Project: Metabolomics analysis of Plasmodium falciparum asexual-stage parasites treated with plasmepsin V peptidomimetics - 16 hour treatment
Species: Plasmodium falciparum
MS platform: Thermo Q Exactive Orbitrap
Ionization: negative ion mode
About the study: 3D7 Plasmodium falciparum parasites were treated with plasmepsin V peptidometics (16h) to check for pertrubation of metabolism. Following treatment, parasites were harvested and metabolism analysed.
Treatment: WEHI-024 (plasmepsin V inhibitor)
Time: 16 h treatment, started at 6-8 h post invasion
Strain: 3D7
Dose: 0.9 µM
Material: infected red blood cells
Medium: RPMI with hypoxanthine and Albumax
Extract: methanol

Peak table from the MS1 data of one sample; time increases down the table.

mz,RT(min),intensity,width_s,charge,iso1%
275.981,14.40,5.6e4,8,-,-
196.926,14.41,1.7e5,12,-,-
254.018,14.41,6.0e4,10,-,-
276.854,14.43,8.7e4,13,-,-
344.016,14.43,5.7e4,10,-,-
534.256,14.45,1.3e5,15,-,-
140.919,14.45,6.9e4,16,-,-
246.062,14.46,2.0e5,13,1,9
123.902,14.46,1.9e5,107,-,-
110.985,14.46,1.4e5,13,-,-
261.073,14.48,2.5e5,13,-,-
125.900,14.48,1.4e5,74,-,-
638.686,14.48,7.2e4,14,-,-
142.917,14.49,7.8e4,17,-,-
254.862,14.49,7.2e4,21,-,-
759.424,14.49,7.1e4,13,1,40
260.980,14.51,7.4e4,16,-,-
757.426,14.51,7.3e4,19,-,-
258.982,14.51,6.9e4,19,-,-
146.069,14.51,6.2e4,5,-,-
523.825,14.52,5.8e4,6,-,-
521.826,14.54,1.3e5,14,-,-
125.018,14.54,8.9e4,16,-,-
228.081,14.54,7.9e4,14,-,-
146.062,14.54,6.8e4,5,-,-
285.049,14.56,9.7e4,13,-,-
659.738,14.56,9.5e4,11,-,-
598.732,14.56,7.9e4,15,1,56
459.826,14.57,2.1e5,15,-,-
406.966,14.57,2.0e5,11,-,-
461.824,14.57,8.6e4,15,-,-
116.968,14.57,7.9e4,10,-,-
515.793,14.57,6.2e4,11,-,-
759.698,14.57,5.8e4,12,-,-
365.069,14.57,5.4e4,11,-,-
559.782,14.59,1.2e5,14,1,18
168.028,14.59,1.1e5,15,-,-
621.784,14.59,7.1e4,10,-,-
305.940,14.59,6.3e4,12,-,-
597.739,14.60,7.5e4,11,-,-
506.923,14.60,7.4e4,10,-,-
408.965,14.60,6.5e4,8,-,-
371.007,14.60,6.4e4,12,-,-
98.949,14.60,6.3e4,6,-,-
202.004,14.60,6.1e4,13,-,-
85.029,14.60,6.0e4,25,-,-
223.994,14.60,6.0e4,13,-,-
379.879,14.60,5.2e4,13,-,-
331.055,14.62,3.5e5,11,1,14
102.056,14.62,3.4e5,14,-,-
421.870,14.62,3.0e5,16,-,-
369.011,14.62,2.9e5,10,-,-
326.109,14.62,1.6e5,12,-,-
147.043,14.62,1.2e5,11,-,-
423.868,14.62,1.0e5,14,-,-
383.914,14.62,7.6e4,14,-,-
544.879,14.62,7.5e4,11,-,-
721.740,14.62,5.4e4,11,-,-
293.979,14.62,5.2e4,8,-,-
321.131,14.64,2.2e5,16,1,9
377.880,14.64,1.4e5,17,-,-
281.979,14.64,1.2e5,12,-,-
741.503,14.64,8.3e4,19,-,-
146.034,14.65,2.1e5,10,-,-
149.046,14.65,1.5e5,25,-,-
402.021,14.65,1.3e5,12,-,-
116.951,14.65,1.0e5,25,-,-
221.082,14.65,7.9e4,30,-,-
114.936,14.65,6.9e4,8,-,-
146.024,14.67,1.9e5,10,-,-
166.023,14.67,1.6e5,32,-,-
284.267,14.67,8.3e4,34,-,-
119.050,14.67,5.9e4,8,-,-
211.001,14.68,2.2e5,15,-,-
300.049,14.68,6.8e4,10,-,-
359.120,14.70,2.0e5,17,1,12
367.106,14.70,1.9e5,18,-,-
131.035,14.70,1.9e5,38,-,-
505.939,14.70,6.8e4,9,-,-
740.501,14.71,3.0e5,199,-,-
330.071,14.71,2.9e5,10,-,-
368.027,14.71,2.6e5,9,-,-
279.012,14.71,1.5e5,18,-,-
405.982,14.71,1.5e5,10,-,-
218.991,14.71,1.4e5,18,-,-
126.980,14.71,1.0e5,16,-,-
193.035,14.71,8.0e4,22,-,-
238.937,14.71,7.7e4,11,-,-
87.009,14.71,6.2e4,21,-,-
334.838,14.71,5.9e4,11,-,-
141.968,14.71,5.7e4,18,-,-
354.924,14.71,5.6e4,5,-,-
366.109,14.71,5.6e4,9,-,-
143.035,14.73,3.3e5,33,-,-
217.012,14.73,3.0e5,19,1,6
168.991,14.73,1.8e5,16,-,-
397.075,14.73,9.0e4,8,-,-
128.960,14.73,8.4e4,16,-,-
396.838,14.73,7.5e4,16,-,-
125.024,14.73,7.4e4,7,-,-
256.947,14.73,7.2e4,15,-,-
233.103,14.73,5.4e4,11,-,-
156.991,14.75,2.8e5,21,-,-
261.002,14.75,2.7e5,20,-,-
280.995,14.75,2.0e5,11,-,-
170.970,14.75,1.6e5,14,-,-
272.089,14.75,1.4e5,15,-,-
188.981,14.75,8.2e4,8,-,-
154.975,14.75,7.3e4,14,-,-
356.904,14.75,7.3e4,13,-,-
145.073,14.76,2.2e5,13,-,-
145.046,14.76,1.5e5,9,-,-
363.081,14.76,1.5e5,13,-,-
255.039,14.76,1.3e5,8,-,-
109.041,14.76,9.3e4,15,-,-
341.016,14.76,6.7e4,9,-,-
320.823,14.76,6.2e4,6,-,-
114.980,14.76,5.8e4,11,-,-
254.968,14.76,5.3e4,5,-,-
304.115,14.78,1.6e5,14,-,-
243.039,14.78,1.4e5,10,-,-
416.925,14.78,1.0e5,13,-,-
304.956,14.78,7.2e4,10,-,-
266.979,14.78,7.0e4,6,-,-
385.147,14.78,6.3e4,6,-,-
303.060,14.78,5.4e4,6,-,-
327.130,14.79,1.6e5,12,-,-
116.970,14.79,1.2e5,8,-,-
125.036,14.79,1.1e5,15,-,-
283.977,14.79,1.0e5,19,-,-
616.838,14.79,8.1e4,10,-,-
401.037,14.79,7.2e4,7,-,-
516.879,14.79,6.0e4,5,-,-
291.131,14.79,5.4e4,8,-,-
146.059,14.81,3.0e5,23,-,-
404.998,14.81,2.4e5,10,-,-
458.841,14.81,2.4e5,14,-,-
823.568,14.81,1.7e5,16,1,50
227.008,14.81,1.3e5,15,-,-
223.010,14.81,8.3e4,13,-,-
201.019,14.81,7.0e4,11,-,-
504.955,14.82,1.0e5,9,-,-
720.757,14.82,9.8e4,10,-,-
560.795,14.82,7.1e4,5,-,-
520.842,14.84,2.5e5,14,-,-
284.972,14.84,2.0e5,14,-,-
193.065,14.84,1.4e5,14,-,-
145.077,14.84,1.3e5,14,-,-
167.044,14.84,1.2e5,13,-,-
582.843,14.84,1.1e5,13,-,-
444.931,14.84,1.1e5,14,-,-
682.802,14.84,6.5e4,9,-,-
596.755,14.84,6.2e4,16,-,-
658.756,14.84,6.2e4,15,-,-
406.997,14.84,5.8e4,8,-,-
484.885,14.84,5.6e4,7,-,-
119.050,14.84,5.4e4,8,-,-
604.912,14.84,5.4e4,9,-,-
376.896,14.86,2.3e5,12,-,-
145.039,14.86,1.5e5,12,-,-
384.928,14.86,9.6e4,10,-,-
460.841,14.86,9.0e4,13,-,-
514.808,14.86,7.2e4,11,-,-
378.895,14.86,7.1e4,10,-,-
482.887,14.87,1.7e5,14,-,-
620.800,14.87,1.2e5,15,-,-
316.056,14.87,7.8e4,7,-,-
622.798,14.87,7.7e4,5,-,-
758.713,14.87,6.9e4,5,-,-
820.714,14.87,6.5e4,6,-,-
522.840,14.89,8.9e4,13,-,-
558.798,14.89,8.8e4,20,-,-
160.931,14.89,6.2e4,10,-,-
355.032,14.89,5.9e4,6,-,-
116.951,14.90,1.5e5,19,-,-
267.072,14.90,7.8e4,13,-,-
354.011,14.92,7.1e4,8,-,-
363.865,14.92,6.8e4,12,-,-
391.968,14.92,6.1e4,9,-,-
231.986,14.93,1.0e5,12,-,-
269.943,14.95,2.5e5,13,-,-
346.875,14.95,1.6e5,12,-,-
308.918,14.95,1.3e5,11,-,-
115.004,14.95,9.2e4,12,-,-
88.040,14.95,8.6e4,12,-,-
246.918,14.95,6.1e4,7,-,-
487.100,14.97,1.4e5,13,-,-
309.897,14.97,1.2e5,13,-,-
446.829,14.97,8.6e4,14,-,-
252.952,14.97,7.8e4,7,-,-
467.014,14.98,2.3e5,12,1,8
407.854,14.98,1.5e5,11,-,-
264.929,14.98,1.3e5,12,-,-
445.811,14.98,9.4e4,11,-,-
227.951,14.98,7.3e4,11,-,-
566.970,14.98,5.5e4,6,-,-
545.766,14.98,5.5e4,5,-,-
102.056,15.00,1.4e5,12,-,-
182.932,15.00,1.2e5,65,-,-
119.002,15.00,6.5e4,8,-,-
